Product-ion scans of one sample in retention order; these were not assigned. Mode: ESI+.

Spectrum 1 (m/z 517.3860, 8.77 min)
(517.3868,1.00)
(515.4442,0.07)
(515.3602,0.32)
(514.3790,0.06)
(469.3264,0.05)
(353.0916,0.04)
(251.1245,0.04)
(235.1302,0.24)
(234.1223,0.10)
(233.1131,0.45)
(176.1356,0.04)
(165.1190,0.05)
(161.1332,0.05)
(87.0408,0.05)

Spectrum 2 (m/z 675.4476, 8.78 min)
(675.4507,1.00)
(673.4713,0.39)
(672.9695,0.39)
(652.4444,0.04)
(365.1357,0.17)
(358.2780,0.04)
(357.2781,0.06)
(337.1028,0.07)
(264.1824,0.06)
(235.1606,0.06)
(215.1612,0.04)
(206.1407,0.14)
(157.1205,0.18)
(99.0797,0.10)

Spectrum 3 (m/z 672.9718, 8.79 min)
(672.9741,1.00)
(670.9615,0.19)
(670.5410,0.18)
(670.4579,0.28)
(669.9340,0.18)
(669.4414,0.17)
(357.2787,0.30)
(299.2553,0.13)
(235.1591,0.18)
(206.1385,0.22)
(157.1216,0.51)
(117.0885,0.14)
(101.0969,0.15)
(99.0793,0.45)

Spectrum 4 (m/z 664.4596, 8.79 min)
(664.4510,0.21)
(662.4809,0.21)
(661.4643,0.55)
(264.1820,0.26)
(235.1610,0.26)
(233.1779,0.27)
(215.1676,0.28)
(206.1350,0.46)
(177.1210,0.20)
(157.1205,1.00)
(115.0732,0.24)
(99.0788,0.85)
(87.0431,0.19)
(81.0295,0.40)

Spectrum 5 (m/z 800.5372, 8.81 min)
(800.5390,1.00)
(798.5676,0.33)
(798.0569,0.32)
(302.2066,0.15)
(273.1880,0.21)
(244.1661,0.26)
(233.1748,0.34)
(215.1446,0.23)
(186.1236,0.29)
(175.1321,0.41)
(117.0897,0.75)
(115.0733,0.18)
(99.0790,0.18)
(87.0427,0.13)

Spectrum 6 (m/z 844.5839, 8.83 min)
(844.5826,1.00)
(842.6046,0.24)
(842.1062,0.32)
(841.6470,0.03)
(841.5622,0.06)
(840.6018,0.03)
(366.1411,0.05)
(365.1353,0.29)
(273.1852,0.02)
(244.1641,0.03)
(233.1726,0.03)
(175.1328,0.06)
(117.0902,0.09)
(115.0747,0.03)

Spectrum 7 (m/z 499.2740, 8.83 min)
(499.2720,1.00)
(497.3976,0.06)
(497.3477,0.06)
(497.2999,0.06)
(496.5761,0.08)
(496.5450,0.04)
(483.3661,0.04)
(475.3942,0.05)
(391.3130,0.04)
(253.2679,0.05)
(163.0079,0.05)
(153.1304,0.07)
(121.0146,0.06)
(87.0454,0.07)

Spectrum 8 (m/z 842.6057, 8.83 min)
(842.6074,0.85)
(840.6423,0.11)
(840.5871,0.08)
(839.6234,0.15)
(839.5673,0.11)
(833.5923,0.09)
(366.1394,0.24)
(365.1341,1.00)
(273.1894,0.08)
(233.1745,0.13)
(175.1327,0.17)
(117.0891,0.39)
(115.0748,0.09)
(101.0950,0.08)

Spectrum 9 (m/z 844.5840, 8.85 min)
(844.5828,1.00)
(842.6102,0.23)
(842.1034,0.23)
(841.6198,0.02)
(841.5806,0.02)
(841.2375,0.01)
(833.5961,0.02)
(505.3385,0.01)
(365.1371,0.03)
(291.2157,0.01)
(255.1536,0.02)
(233.1763,0.02)
(175.1334,0.06)
(117.0905,0.08)

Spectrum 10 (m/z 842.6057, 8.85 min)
(842.6063,1.00)
(840.6307,0.07)
(840.1254,0.13)
(839.6254,0.14)
(839.5556,0.06)
(429.2805,0.06)
(365.1323,0.11)
(313.1955,0.06)
(273.1861,0.07)
(244.1638,0.07)
(233.1736,0.17)
(186.1260,0.06)
(175.1322,0.25)
(117.0899,0.33)

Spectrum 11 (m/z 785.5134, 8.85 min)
(785.5140,1.00)
(783.5427,0.35)
(783.0350,0.40)
(781.5620,0.03)
(763.0167,0.05)
(762.5113,0.07)
(365.1401,0.02)
(255.1547,0.02)
(229.1406,0.04)
(203.1288,0.03)
(200.1262,0.02)
(117.0896,0.04)
(115.0743,0.04)
(87.0425,0.30)

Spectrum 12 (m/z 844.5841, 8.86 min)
(844.5839,1.00)
(842.6096,0.22)
(842.1085,0.21)
(841.5981,0.02)
(834.0992,0.01)
(313.1935,0.01)
(302.2049,0.01)
(291.2154,0.01)
(273.1894,0.01)
(244.1617,0.01)
(233.1733,0.04)
(215.1435,0.02)
(175.1325,0.05)
(117.0903,0.07)

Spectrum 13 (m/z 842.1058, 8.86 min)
(842.1025,1.00)
(840.1307,0.12)
(839.6229,0.15)
(834.6012,0.07)
(447.2918,0.06)
(331.2137,0.06)
(313.1995,0.06)
(233.1738,0.11)
(215.1428,0.06)
(186.1228,0.05)
(175.1324,0.31)
(117.0900,0.36)
(99.0808,0.06)
(81.0293,0.06)

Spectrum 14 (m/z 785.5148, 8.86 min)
(785.5142,1.00)
(783.5377,0.41)
(783.0367,0.32)
(782.0707,0.02)
(764.0187,0.02)
(763.5112,0.03)
(763.0134,0.07)
(762.5110,0.07)
(287.1837,0.02)
(258.1630,0.02)
(229.1438,0.03)
(203.1281,0.04)
(200.1190,0.02)
(87.0425,0.24)

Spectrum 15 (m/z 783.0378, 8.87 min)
(783.0380,1.00)
(781.0591,0.20)
(780.5595,0.22)
(779.0165,0.04)
(763.5134,0.06)
(763.0153,0.10)
(762.5153,0.14)
(733.4988,0.04)
(258.1627,0.04)
(229.1460,0.04)
(203.1265,0.10)
(200.1183,0.07)
(117.0897,0.08)
(87.0424,0.69)

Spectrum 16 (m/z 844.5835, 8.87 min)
(844.5843,1.00)
(842.6089,0.25)
(842.1064,0.23)
(841.6113,0.02)
(833.5941,0.01)
(291.2176,0.02)
(273.1847,0.01)
(244.1667,0.01)
(233.1731,0.03)
(215.1456,0.02)
(186.1244,0.01)
(175.1324,0.04)
(117.0900,0.06)
(81.0298,0.01)

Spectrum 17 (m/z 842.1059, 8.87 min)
(842.1046,1.00)
(840.1315,0.10)
(839.6310,0.17)
(834.1048,0.04)
(833.5892,0.05)
(302.2097,0.05)
(291.2184,0.08)
(255.1560,0.06)
(233.1728,0.12)
(215.1461,0.05)
(186.1258,0.06)
(175.1331,0.20)
(117.0906,0.25)
(81.0296,0.07)

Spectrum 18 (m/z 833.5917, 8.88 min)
(349.2572,0.06)
(302.2042,0.10)
(291.2178,0.11)
(273.1855,0.19)
(244.1664,0.25)
(233.1736,0.31)
(215.1458,0.26)
(186.1232,0.27)
(176.1347,0.07)
(175.1317,0.63)
(117.0899,1.00)
(101.0942,0.08)
(99.0779,0.06)
(81.0298,0.17)

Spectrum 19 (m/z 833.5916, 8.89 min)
(349.2578,0.08)
(302.2065,0.09)
(291.2178,0.13)
(273.1873,0.20)
(244.1660,0.27)
(233.1751,0.35)
(215.1451,0.39)
(186.1240,0.27)
(176.1353,0.08)
(175.1323,0.65)
(117.0901,1.00)
(115.0744,0.08)
(99.0785,0.09)
(81.0296,0.11)

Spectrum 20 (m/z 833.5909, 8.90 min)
(331.2285,0.08)
(302.2079,0.13)
(291.2172,0.17)
(273.1881,0.24)
(244.1653,0.29)
(233.1743,0.33)
(215.1447,0.32)
(186.1241,0.32)
(175.1320,0.64)
(118.0929,0.07)
(117.0897,1.00)
(115.0741,0.09)
(101.0948,0.09)
(81.0301,0.08)

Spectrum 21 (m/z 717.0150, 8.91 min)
(717.0187,1.00)
(714.5363,0.09)
(429.2795,0.06)
(293.1990,0.11)
(264.1800,0.13)
(235.1608,0.14)
(215.1632,0.12)
(206.1407,0.16)
(175.1328,0.08)
(157.1213,0.44)
(117.0924,0.07)
(101.0952,0.06)
(99.0802,0.20)
(81.0299,0.06)

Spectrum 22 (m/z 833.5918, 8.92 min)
(302.2085,0.16)
(291.2166,0.19)
(273.1865,0.28)
(244.1656,0.31)
(233.1738,0.40)
(215.1449,0.36)
(186.1241,0.34)
(175.1320,0.66)
(118.0937,0.08)
(117.0897,1.00)
(115.0742,0.11)
(101.0949,0.09)
(99.0791,0.10)
(81.0293,0.08)

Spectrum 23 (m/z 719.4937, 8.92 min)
(719.4939,1.00)
(717.5185,0.10)
(717.0145,0.16)
(293.2027,0.01)
(264.1802,0.03)
(235.1615,0.04)
(215.1644,0.03)
(206.1385,0.04)
(177.1182,0.03)
(175.1343,0.02)
(157.1204,0.09)
(117.0919,0.03)
(99.0789,0.04)
(81.0290,0.02)

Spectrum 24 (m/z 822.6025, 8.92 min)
(349.2586,0.12)
(291.2162,0.20)
(262.1962,0.14)
(234.1765,0.07)
(233.1749,0.63)
(204.1528,0.31)
(176.1353,0.07)
(175.1323,0.99)
(117.0896,1.00)
(115.0740,0.24)
(108.0853,0.08)
(101.0950,0.12)
(99.0797,0.10)
(87.0427,0.08)

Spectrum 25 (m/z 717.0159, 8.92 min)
(717.0168,1.00)
(715.0424,0.10)
(714.5416,0.13)
(293.2038,0.09)
(264.1823,0.08)
(235.1592,0.14)
(233.1736,0.09)
(215.1650,0.21)
(206.1386,0.13)
(175.1314,0.08)
(157.1226,0.32)
(117.0896,0.11)
(99.0795,0.27)
(81.0302,0.09)

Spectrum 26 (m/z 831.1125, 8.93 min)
(829.5588,0.15)
(447.2953,0.09)
(302.2074,0.16)
(291.2164,0.18)
(273.1868,0.26)
(244.1662,0.34)
(233.1743,0.38)
(215.1451,0.38)
(186.1229,0.25)
(175.1324,0.66)
(117.0896,1.00)
(115.0740,0.18)
(101.0943,0.11)
(81.0298,0.12)

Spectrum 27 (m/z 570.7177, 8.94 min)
(570.7173,1.00)
(568.5836,0.02)
(563.3723,0.02)
(505.3349,0.02)
(302.2092,0.02)
(273.1870,0.02)
(247.8283,0.03)
(244.1702,0.02)
(228.8173,0.02)
(215.1448,0.03)
(186.1252,0.09)
(175.1305,0.03)
(117.0891,0.05)
(81.0296,0.09)

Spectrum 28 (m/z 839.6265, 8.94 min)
(839.6304,0.30)
(833.5886,0.17)
(679.4551,0.16)
(621.4191,0.18)
(505.3331,0.19)
(447.2969,0.21)
(389.2499,0.17)
(291.2166,0.16)
(273.1861,0.23)
(244.1656,0.17)
(233.1739,0.34)
(186.1242,0.26)
(175.1329,0.56)
(117.0900,1.00)

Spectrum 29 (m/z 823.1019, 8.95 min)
(349.2569,0.12)
(291.2155,0.29)
(262.1964,0.26)
(233.1740,0.80)
(204.1537,0.28)
(175.1324,1.00)
(157.1217,0.10)
(146.1117,0.09)
(118.0924,0.11)
(117.0901,1.00)
(115.0744,0.17)
(101.0947,0.16)
(99.0791,0.12)
(87.0427,0.10)

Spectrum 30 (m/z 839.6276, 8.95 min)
(839.6284,0.61)
(833.5891,0.22)
(795.5455,0.23)
(737.5010,0.18)
(679.4555,0.19)
(621.4191,0.23)
(563.3801,0.19)
(233.1744,0.37)
(215.1456,0.20)
(175.1321,0.75)
(117.0900,1.00)
(115.0739,0.18)
(99.0782,0.24)
(81.0302,0.18)

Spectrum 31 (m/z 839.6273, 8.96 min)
(839.6268,1.00)
(833.5896,0.20)
(679.4623,0.17)
(621.4209,0.20)
(563.3763,0.17)
(505.3348,0.19)
(273.1859,0.22)
(244.1657,0.21)
(233.1731,0.49)
(215.1451,0.25)
(186.1241,0.23)
(175.1325,0.58)
(117.0900,0.99)
(115.0737,0.18)

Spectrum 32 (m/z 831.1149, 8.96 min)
(829.5591,0.48)
(827.5861,0.13)
(302.2086,0.18)
(291.2144,0.16)
(273.1863,0.27)
(244.1659,0.24)
(233.1748,0.38)
(215.1462,0.28)
(186.1237,0.22)
(175.1328,0.62)
(117.0900,1.00)
(115.0742,0.24)
(99.0796,0.18)
(87.0428,0.13)

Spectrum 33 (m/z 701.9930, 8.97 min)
(701.9894,1.00)
(699.9938,0.26)
(699.5736,0.22)
(699.4985,0.36)
(698.9616,0.10)
(698.5467,0.12)
(698.4730,0.14)
(337.1094,0.11)
(235.1577,0.12)
(215.1633,0.11)
(206.1399,0.16)
(157.1206,0.44)
(101.0933,0.14)
(99.0792,0.37)

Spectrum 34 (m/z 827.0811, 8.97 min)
(827.0830,0.46)
(825.1011,0.19)
(824.6079,0.17)
(823.5668,0.11)
(291.2149,0.13)
(233.1744,0.52)
(204.1536,0.18)
(175.1315,0.74)
(157.1228,0.13)
(117.0898,1.00)
(115.0743,0.27)
(101.0934,0.11)
(99.0793,0.18)
(87.0430,0.35)

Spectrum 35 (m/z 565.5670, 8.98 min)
(565.5676,1.00)
(328.3420,0.02)
(327.3371,0.12)
(311.3150,0.15)
(310.3107,0.58)
(309.3271,0.10)
(300.3112,0.02)
(299.3061,0.16)
(283.2816,0.09)
(282.2793,0.58)
(281.2959,0.11)
(186.1255,0.05)
(117.0893,0.05)
(81.0299,0.06)

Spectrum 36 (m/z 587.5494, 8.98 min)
(587.5502,1.00)
(585.5452,0.01)
(585.4762,0.03)
(585.4198,0.02)
(584.4658,0.02)
(412.3669,0.05)
(411.3597,0.12)
(399.3372,0.01)
(397.3476,0.01)
(397.3221,0.01)
(317.1644,0.02)
(307.1732,0.01)
(247.8330,0.01)
(117.0861,0.01)

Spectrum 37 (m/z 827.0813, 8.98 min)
(827.0813,0.50)
(825.1061,0.23)
(824.6057,0.19)
(349.2562,0.12)
(291.2162,0.19)
(233.1721,0.29)
(203.1268,0.14)
(175.1331,0.90)
(117.0898,1.00)
(115.0749,0.30)
(108.0845,0.16)
(101.0972,0.15)
(99.0788,0.23)
(87.0421,0.59)

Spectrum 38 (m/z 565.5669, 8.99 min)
(565.5673,1.00)
(562.4123,0.04)
(328.3401,0.03)
(327.3368,0.13)
(311.3137,0.13)
(310.3106,0.64)
(309.3273,0.13)
(300.3077,0.03)
(299.3057,0.14)
(283.2823,0.11)
(282.2792,0.58)
(281.2944,0.09)
(215.1454,0.02)
(117.0897,0.03)

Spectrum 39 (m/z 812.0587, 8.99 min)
(812.0612,0.92)
(810.0861,0.44)
(809.5766,0.31)
(792.0336,0.12)
(791.5380,0.10)
(258.1681,0.10)
(233.1742,0.11)
(203.1260,0.16)
(175.1317,0.16)
(117.0891,0.14)
(115.0763,0.09)
(101.0947,0.09)
(87.0432,1.00)
(81.0278,0.10)

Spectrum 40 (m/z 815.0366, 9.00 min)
(815.0383,1.00)
(813.0620,0.33)
(812.5634,0.49)
(812.0621,0.62)
(792.0408,0.05)
(791.5343,0.12)
(371.2391,0.05)
(229.1414,0.05)
(203.1279,0.05)
(175.1315,0.08)
(117.0900,0.08)
(115.0749,0.04)
(99.0798,0.04)
(87.0426,0.52)

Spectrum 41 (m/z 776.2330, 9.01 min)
(446.1215,0.15)
(445.1187,0.43)
(429.0898,0.18)
(373.0958,0.19)
(372.1010,0.35)
(371.1007,1.00)
(359.0280,0.24)
(356.0683,0.17)
(355.0694,0.66)
(299.0620,0.59)
(297.0819,0.19)
(285.0094,0.27)
(225.0426,0.28)
(223.0639,0.32)

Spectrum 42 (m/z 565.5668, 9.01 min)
(565.5676,0.75)
(328.3366,0.04)
(327.3388,0.18)
(311.3144,0.22)
(310.3111,1.00)
(309.3268,0.12)
(300.3100,0.04)
(299.3052,0.16)
(283.2827,0.20)
(282.2794,0.93)
(281.2948,0.14)

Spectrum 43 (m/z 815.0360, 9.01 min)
(815.0389,1.00)
(813.0618,0.36)
(812.5606,0.60)
(812.0580,0.65)
(792.0374,0.05)
(791.5303,0.09)
(233.1773,0.04)
(229.1437,0.04)
(203.1267,0.06)
(200.1233,0.04)
(175.1301,0.04)
(117.0900,0.06)
(99.0792,0.04)
(87.0426,0.37)

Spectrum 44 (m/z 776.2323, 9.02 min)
(503.1076,0.17)
(445.1199,0.47)
(429.0892,0.19)
(373.0961,0.21)
(372.1022,0.35)
(371.1008,1.00)
(359.0273,0.24)
(356.0701,0.21)
(355.0698,0.62)
(299.0607,0.46)
(297.0817,0.22)
(285.0100,0.30)
(225.0424,0.22)
(223.0627,0.37)

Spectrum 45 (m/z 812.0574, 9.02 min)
(812.0573,1.00)
(810.0844,0.31)
(809.5809,0.30)
(792.5430,0.04)
(792.0362,0.10)
(791.5370,0.12)
(261.1679,0.06)
(229.1422,0.06)
(203.1278,0.13)
(117.0900,0.10)
(115.0746,0.04)
(99.0776,0.04)
(87.0428,0.58)
(81.0303,0.04)

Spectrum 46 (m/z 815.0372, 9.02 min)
(815.0391,1.00)
(813.0592,0.31)
(812.5612,0.54)
(812.0599,0.64)
(792.5297,0.05)
(792.0351,0.06)
(791.5339,0.08)
(287.1849,0.04)
(258.1633,0.04)
(203.1274,0.08)
(200.1244,0.04)
(175.1306,0.04)
(117.0890,0.07)
(87.0425,0.41)

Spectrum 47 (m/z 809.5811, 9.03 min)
(809.5807,0.56)
(807.5474,0.07)
(792.0405,0.08)
(791.5264,0.09)
(291.2171,0.06)
(287.1891,0.06)
(261.1700,0.07)
(258.1624,0.05)
(233.1746,0.10)
(203.1276,0.17)
(175.1314,0.16)
(117.0897,0.15)
(99.0797,0.10)
(87.0426,1.00)

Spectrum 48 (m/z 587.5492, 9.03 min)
(587.5493,1.00)
(585.4658,0.02)
(584.4618,0.01)
(531.2559,0.02)
(475.1838,0.01)
(429.2779,0.01)
(419.1252,0.01)
(303.1563,0.01)
(302.2111,0.01)
(244.1613,0.01)
(233.1778,0.01)
(186.1229,0.01)
(117.0910,0.03)
(81.0298,0.01)

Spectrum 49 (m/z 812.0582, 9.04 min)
(812.0597,1.00)
(810.0845,0.35)
(809.5829,0.32)
(792.0379,0.07)
(791.5331,0.07)
(233.1759,0.04)
(229.1436,0.04)
(203.1271,0.11)
(200.1216,0.05)
(175.1331,0.05)
(145.0850,0.06)
(117.0894,0.05)
(99.0799,0.03)
(87.0427,0.49)

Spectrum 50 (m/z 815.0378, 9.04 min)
(815.0389,1.00)
(813.0643,0.27)
(812.5607,0.47)
(812.0599,0.41)
(792.0342,0.07)
(791.5367,0.07)
(258.1614,0.03)
(229.1408,0.03)
(203.1271,0.07)
(200.1236,0.03)
(145.0843,0.03)
(117.0901,0.03)
(87.0427,0.22)
(81.0297,0.05)

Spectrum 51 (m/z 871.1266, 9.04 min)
(871.1260,1.00)
(869.1495,0.29)
(868.6521,0.19)
(862.6074,0.06)
(795.5536,0.07)
(291.2133,0.06)
(273.1885,0.09)
(244.1587,0.06)
(233.1744,0.19)
(186.1239,0.06)
(175.1328,0.26)
(117.0902,0.38)
(99.0796,0.07)
(81.0307,0.08)

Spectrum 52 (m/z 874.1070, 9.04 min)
(874.1064,1.00)
(872.5201,0.02)
(872.1273,0.19)
(871.6292,0.33)
(871.1295,0.31)
(870.6166,0.03)
(389.2576,0.02)
(331.2307,0.02)
(291.2176,0.02)
(233.1764,0.03)
(215.1441,0.02)
(175.1340,0.07)
(117.0899,0.10)
(81.0305,0.02)

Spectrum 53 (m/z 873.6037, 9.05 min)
(873.6050,1.00)
(871.6271,0.43)
(871.1281,0.43)
(870.6266,0.03)
(870.1246,0.03)
(869.6428,0.02)
(302.2087,0.02)
(244.1670,0.03)
(233.1743,0.04)
(186.1236,0.03)
(175.1328,0.06)
(157.1008,0.02)
(117.0900,0.10)
(81.0294,0.02)

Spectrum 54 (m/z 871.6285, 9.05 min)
(871.6278,1.00)
(870.1271,0.08)
(869.6486,0.11)
(869.1447,0.20)
(868.6470,0.20)
(863.1212,0.06)
(862.6129,0.05)
(371.2371,0.05)
(255.1605,0.04)
(233.1741,0.12)
(175.1313,0.24)
(117.0906,0.36)
(99.0796,0.05)
(81.0297,0.09)

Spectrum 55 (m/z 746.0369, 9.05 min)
(746.0395,1.00)
(743.5593,0.19)
(737.5158,0.08)
(264.1815,0.08)
(235.1600,0.10)
(233.1715,0.13)
(215.1629,0.16)
(206.1402,0.12)
(175.1314,0.15)
(157.1217,0.50)
(117.0895,0.21)
(115.0736,0.10)
(99.0798,0.35)
(81.0306,0.13)

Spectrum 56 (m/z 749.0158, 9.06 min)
(749.0161,1.00)
(747.0397,0.11)
(746.5381,0.37)
(746.0353,0.23)
(745.8477,0.04)
(745.5176,0.05)
(264.1813,0.05)
(235.1614,0.05)
(215.1588,0.04)
(206.1395,0.05)
(157.1211,0.13)
(117.0909,0.05)
(99.0790,0.08)
(81.0300,0.05)

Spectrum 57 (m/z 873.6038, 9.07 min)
(873.6035,1.00)
(871.6284,0.39)
(871.1262,0.38)
(870.6196,0.03)
(870.1254,0.02)
(869.6614,0.02)
(291.2166,0.02)
(244.1662,0.02)
(233.1746,0.03)
(215.1420,0.02)
(186.1231,0.02)
(175.1330,0.05)
(117.0902,0.09)
(81.0293,0.02)

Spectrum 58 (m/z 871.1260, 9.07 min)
(871.1259,1.00)
(869.1516,0.22)
(868.6432,0.16)
(862.6155,0.05)
(487.3216,0.04)
(313.1977,0.04)
(291.2158,0.05)
(273.1833,0.05)
(244.1672,0.05)
(233.1737,0.14)
(175.1317,0.23)
(117.0898,0.33)
(99.0795,0.06)
(81.0290,0.06)

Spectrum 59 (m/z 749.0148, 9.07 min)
(749.0164,1.00)
(747.5124,0.05)
(747.0426,0.14)
(746.5386,0.34)
(746.0371,0.24)
(745.5155,0.04)
(264.1822,0.03)
(235.1616,0.05)
(233.1743,0.03)
(215.1621,0.03)
(206.1371,0.06)
(157.1210,0.12)
(117.0893,0.04)
(99.0791,0.09)

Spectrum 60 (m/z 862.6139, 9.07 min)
(349.2558,0.09)
(331.2228,0.09)
(302.7084,0.10)
(302.2097,0.17)
(291.2168,0.16)
(273.1861,0.20)
(244.1654,0.26)
(233.1737,0.49)
(215.1457,0.22)
(186.1235,0.25)
(175.1321,0.65)
(118.0934,0.11)
(117.0892,1.00)
(115.0737,0.10)

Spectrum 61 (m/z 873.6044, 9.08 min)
(873.6053,1.00)
(871.6288,0.35)
(871.1270,0.33)
(870.6163,0.02)
(870.1268,0.02)
(869.6482,0.02)
(273.1867,0.01)
(244.1650,0.02)
(233.1734,0.04)
(215.1452,0.02)
(186.1243,0.02)
(175.1319,0.05)
(117.0900,0.06)
(81.0300,0.01)

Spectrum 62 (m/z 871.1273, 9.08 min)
(871.1287,1.00)
(869.1564,0.19)
(868.6497,0.16)
(862.6128,0.04)
(389.2499,0.04)
(291.2161,0.06)
(273.1839,0.04)
(233.1733,0.11)
(186.1232,0.04)
(175.1327,0.22)
(117.0899,0.32)
(115.0740,0.07)
(99.0800,0.06)
(81.0297,0.04)

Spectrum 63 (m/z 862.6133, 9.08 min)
(349.2564,0.08)
(331.2286,0.08)
(302.2065,0.11)
(291.2167,0.14)
(273.1862,0.24)
(244.1647,0.20)
(233.1738,0.43)
(215.1439,0.26)
(186.1237,0.20)
(175.1318,0.62)
(117.0897,1.00)
(115.0744,0.13)
(99.0804,0.08)
(81.0299,0.09)

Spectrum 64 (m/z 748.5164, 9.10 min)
(748.5154,1.00)
(746.5396,0.23)
(746.0370,0.28)
(745.5203,0.03)
(745.1902,0.02)
(744.8401,0.03)
(429.2807,0.02)
(293.2022,0.03)
(235.1613,0.03)
(206.1410,0.04)
(157.1222,0.11)
(117.0891,0.03)
(99.0791,0.08)
(81.0304,0.02)

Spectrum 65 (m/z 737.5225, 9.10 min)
(734.4934,0.34)
(733.9924,0.56)
(733.4915,0.23)
(264.1813,0.16)
(235.1585,0.29)
(233.1774,0.22)
(215.1638,0.24)
(206.1389,0.54)
(177.1192,0.19)
(175.1324,0.17)
(157.1219,1.00)
(117.0901,0.28)
(99.0790,0.41)
(81.0293,0.21)

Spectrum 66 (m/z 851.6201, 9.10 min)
(407.2999,0.12)
(349.2591,0.13)
(291.2163,0.21)
(262.1960,0.16)
(233.1747,0.58)
(204.1544,0.30)
(176.1359,0.13)
(175.1327,0.96)
(157.1214,0.10)
(146.1118,0.12)
(117.0897,1.00)
(115.0740,0.17)
(101.0944,0.09)
(99.0794,0.15)

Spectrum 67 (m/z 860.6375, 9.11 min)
(859.0835,0.15)
(858.5741,0.11)
(302.2076,0.20)
(291.2154,0.17)
(273.1867,0.23)
(244.1651,0.27)
(233.1739,0.39)
(215.1447,0.26)
(186.1232,0.26)
(175.1317,0.67)
(117.0896,1.00)
(115.0742,0.17)
(101.0943,0.13)
(99.0783,0.09)

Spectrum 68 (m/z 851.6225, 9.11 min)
(349.2562,0.10)
(291.2150,0.25)
(262.1941,0.16)
(234.1773,0.07)
(233.1740,0.77)
(204.1542,0.27)
(176.1346,0.10)
(175.1325,0.80)
(157.1230,0.07)
(118.0938,0.07)
(117.0895,1.00)
(115.0736,0.20)
(99.0789,0.10)
(87.0425,0.09)

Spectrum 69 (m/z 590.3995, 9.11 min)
(590.3994,1.00)
(588.5489,0.20)
(587.5482,0.43)
(389.2480,0.03)
(310.3048,0.03)
(306.2008,0.02)
(273.1843,0.04)
(244.1668,0.04)
(233.1751,0.03)
(215.1441,0.06)
(186.1234,0.06)
(175.1336,0.07)
(117.0886,0.13)
(81.0294,0.10)

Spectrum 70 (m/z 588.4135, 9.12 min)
(505.3390,0.18)
(389.2494,0.19)
(313.1941,0.24)
(302.2089,0.17)
(273.1851,0.18)
(267.1733,0.26)
(247.8271,0.24)
(244.1661,0.37)
(233.1743,0.22)
(215.1456,0.44)
(186.1239,1.00)
(175.1326,0.38)
(117.0902,0.92)
(81.0297,0.47)

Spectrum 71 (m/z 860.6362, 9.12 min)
(859.0791,0.18)
(858.5798,0.24)
(331.2268,0.10)
(302.2081,0.14)
(291.2174,0.18)
(273.1869,0.24)
(244.1654,0.32)
(233.1736,0.37)
(215.1452,0.26)
(186.1236,0.26)
(175.1321,0.64)
(117.0896,1.00)
(115.0739,0.10)
(99.0788,0.09)

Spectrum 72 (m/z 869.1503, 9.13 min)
(869.1494,0.64)
(679.4575,0.18)
(563.3725,0.19)
(505.3390,0.20)
(447.2930,0.25)
(273.1870,0.17)
(233.1739,0.43)
(215.1462,0.18)
(186.1250,0.18)
(175.1326,0.59)
(117.0897,1.00)
(115.0742,0.20)
(99.0792,0.22)
(81.0304,0.19)

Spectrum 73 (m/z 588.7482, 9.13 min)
(291.2153,0.25)
(273.1829,0.22)
(248.1676,0.22)
(247.8297,0.41)
(244.1643,0.62)
(233.1736,0.49)
(228.8157,0.24)
(215.1433,0.74)
(186.1231,1.00)
(175.1319,0.79)
(157.1023,0.30)
(118.0936,0.22)
(117.0900,0.86)
(81.0296,0.76)

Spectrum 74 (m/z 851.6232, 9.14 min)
(407.3011,0.08)
(349.2566,0.12)
(291.2168,0.27)
(262.1960,0.17)
(234.1800,0.10)
(233.1747,0.68)
(204.1535,0.32)
(175.1326,1.00)
(117.0897,0.94)
(115.0741,0.22)
(108.0857,0.09)
(101.0954,0.10)
(99.0788,0.18)
(87.0432,0.16)

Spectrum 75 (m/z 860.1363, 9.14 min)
(858.5810,0.42)
(857.5775,0.13)
(856.6024,0.12)
(331.2283,0.13)
(302.2088,0.21)
(291.2142,0.16)
(273.1866,0.23)
(244.1664,0.27)
(233.1745,0.37)
(215.1454,0.26)
(186.1247,0.26)
(175.1327,0.61)
(117.0898,1.00)
(115.0744,0.16)

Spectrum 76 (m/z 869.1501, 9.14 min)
(869.1545,0.55)
(853.5884,0.18)
(795.5453,0.19)
(737.5004,0.18)
(679.4611,0.19)
(621.4178,0.26)
(563.3764,0.22)
(505.3363,0.27)
(447.2923,0.23)
(389.2531,0.18)
(233.1751,0.45)
(186.1238,0.22)
(175.1324,0.66)
(117.0898,1.00)

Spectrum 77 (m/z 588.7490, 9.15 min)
(505.3328,0.25)
(389.2490,0.27)
(273.1857,0.24)
(267.1801,0.31)
(247.8298,0.61)
(244.1651,0.55)
(233.1739,0.25)
(215.1454,0.59)
(186.1239,0.90)
(175.1332,0.62)
(157.1043,0.33)
(117.0909,1.00)
(99.0777,0.30)
(81.0291,0.43)

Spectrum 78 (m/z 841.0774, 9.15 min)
(841.0809,1.00)
(839.1050,0.33)
(838.6050,0.26)
(837.5720,0.07)
(821.5565,0.07)
(821.0590,0.10)
(820.5641,0.08)
(233.1710,0.05)
(229.1417,0.04)
(203.1279,0.11)
(175.1313,0.08)
(117.0900,0.07)
(87.0423,0.42)
(81.0290,0.04)

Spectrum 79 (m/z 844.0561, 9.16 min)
(844.0591,1.00)
(842.0838,0.26)
(841.5835,0.43)
(841.0808,0.43)
(821.5577,0.04)
(821.0583,0.08)
(820.5551,0.07)
(258.1626,0.03)
(229.1426,0.04)
(203.1277,0.05)
(117.0894,0.04)
(115.0747,0.04)
(87.0425,0.33)
(81.0293,0.04)

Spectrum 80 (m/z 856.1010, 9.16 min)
(856.1058,0.42)
(853.6017,0.15)
(291.2195,0.25)
(270.7069,0.14)
(262.1974,0.13)
(233.1747,0.52)
(204.1525,0.14)
(175.1319,0.67)
(117.0895,1.00)
(115.0738,0.27)
(108.0857,0.17)
(101.0948,0.14)
(99.0790,0.26)
(87.0426,0.24)

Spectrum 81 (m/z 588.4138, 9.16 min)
(588.4165,0.32)
(389.2515,0.34)
(305.8728,0.38)
(302.2041,0.34)
(291.2190,0.34)
(273.1846,0.38)
(247.8299,0.32)
(244.1673,0.41)
(233.1746,0.40)
(215.1427,0.36)
(186.1239,0.60)
(175.1315,0.33)
(117.0901,1.00)
(81.0298,0.69)

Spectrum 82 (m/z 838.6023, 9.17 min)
(838.6003,0.48)
(837.0695,0.09)
(836.5703,0.11)
(821.0668,0.09)
(820.5529,0.20)
(233.1737,0.14)
(229.1412,0.09)
(203.1290,0.18)
(200.1214,0.10)
(175.1317,0.10)
(145.0836,0.10)
(117.0916,0.18)
(87.0426,1.00)
(81.0291,0.09)

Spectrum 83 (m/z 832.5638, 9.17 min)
(316.2029,0.06)
(287.1865,0.07)
(261.1713,0.10)
(258.1636,0.21)
(233.1754,0.10)
(229.1424,0.21)
(203.1282,0.19)
(200.1223,0.15)
(175.1338,0.12)
(159.1360,0.08)
(145.0855,0.09)
(117.0895,0.13)
(87.0426,1.00)
(81.0306,0.10)

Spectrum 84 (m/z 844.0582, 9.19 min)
(844.0588,1.00)
(842.0842,0.21)
(841.5804,0.41)
(841.0809,0.49)
(821.5571,0.04)
(821.0598,0.07)
(820.5542,0.09)
(258.1643,0.02)
(229.1410,0.03)
(203.1270,0.05)
(200.1199,0.04)
(99.0781,0.03)
(87.0425,0.28)
(81.0298,0.04)

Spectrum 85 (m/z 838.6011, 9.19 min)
(838.6035,0.40)
(837.0707,0.08)
(836.5623,0.07)
(821.5550,0.07)
(821.0522,0.14)
(820.5549,0.19)
(287.1890,0.06)
(233.1777,0.09)
(229.1413,0.07)
(203.1294,0.14)
(175.1304,0.08)
(117.0920,0.13)
(87.0431,1.00)
(81.0300,0.07)

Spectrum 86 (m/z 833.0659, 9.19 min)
(261.1699,0.11)
(258.1629,0.15)
(233.1756,0.11)
(229.1430,0.14)
(203.1276,0.27)
(200.1228,0.16)
(175.1318,0.15)
(145.0859,0.12)
(117.0892,0.21)
(115.0744,0.11)
(101.0951,0.11)
(99.0797,0.08)
(87.0426,1.00)
(81.0284,0.14)

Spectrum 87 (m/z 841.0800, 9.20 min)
(841.0795,1.00)
(839.1050,0.28)
(838.6043,0.25)
(821.5562,0.05)
(821.0583,0.09)
(820.5510,0.11)
(287.1827,0.03)
(233.1705,0.05)
(203.1276,0.11)
(145.0826,0.03)
(117.0890,0.04)
(101.0944,0.04)
(87.0422,0.39)
(81.0302,0.05)

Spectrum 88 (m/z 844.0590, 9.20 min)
(844.0568,1.00)
(842.2482,0.03)
(842.0827,0.29)
(841.5803,0.42)
(841.0792,0.49)
(821.5573,0.05)
(821.0566,0.08)
(820.5546,0.09)
(417.2434,0.03)
(203.1256,0.04)
(200.1185,0.03)
(145.0849,0.03)
(87.0427,0.30)
(81.0299,0.02)

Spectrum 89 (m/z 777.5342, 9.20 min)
(777.5373,1.00)
(775.5632,0.27)
(775.0561,0.34)
(773.5776,0.03)
(371.2393,0.04)
(295.1871,0.03)
(264.1813,0.03)
(215.1611,0.04)
(186.1227,0.03)
(157.1214,0.09)
(117.0887,0.08)
(99.0791,0.06)
(87.0411,0.03)
(81.0301,0.04)

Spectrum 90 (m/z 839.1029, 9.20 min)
(839.1006,0.57)
(836.5668,0.11)
(821.0504,0.17)
(820.5458,0.22)
(417.2361,0.09)
(258.1618,0.08)
(233.1753,0.14)
(203.1282,0.28)
(200.1204,0.14)
(175.1332,0.12)
(117.0914,0.18)
(115.0739,0.13)
(87.0427,1.00)
(81.0314,0.08)

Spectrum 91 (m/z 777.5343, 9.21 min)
(777.5368,1.00)
(775.5576,0.28)
(775.0606,0.30)
(774.0601,0.02)
(322.2234,0.02)
(264.1829,0.04)
(235.1603,0.03)
(215.1639,0.02)
(206.1400,0.05)
(175.1312,0.02)
(157.1210,0.08)
(101.0684,0.02)
(99.0800,0.05)
(81.0286,0.02)

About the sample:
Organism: Homo sapiens
Acquired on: maXis
Study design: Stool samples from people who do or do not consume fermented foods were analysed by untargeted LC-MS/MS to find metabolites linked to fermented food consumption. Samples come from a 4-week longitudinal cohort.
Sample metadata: material: feces
Title: Danone fermentation study
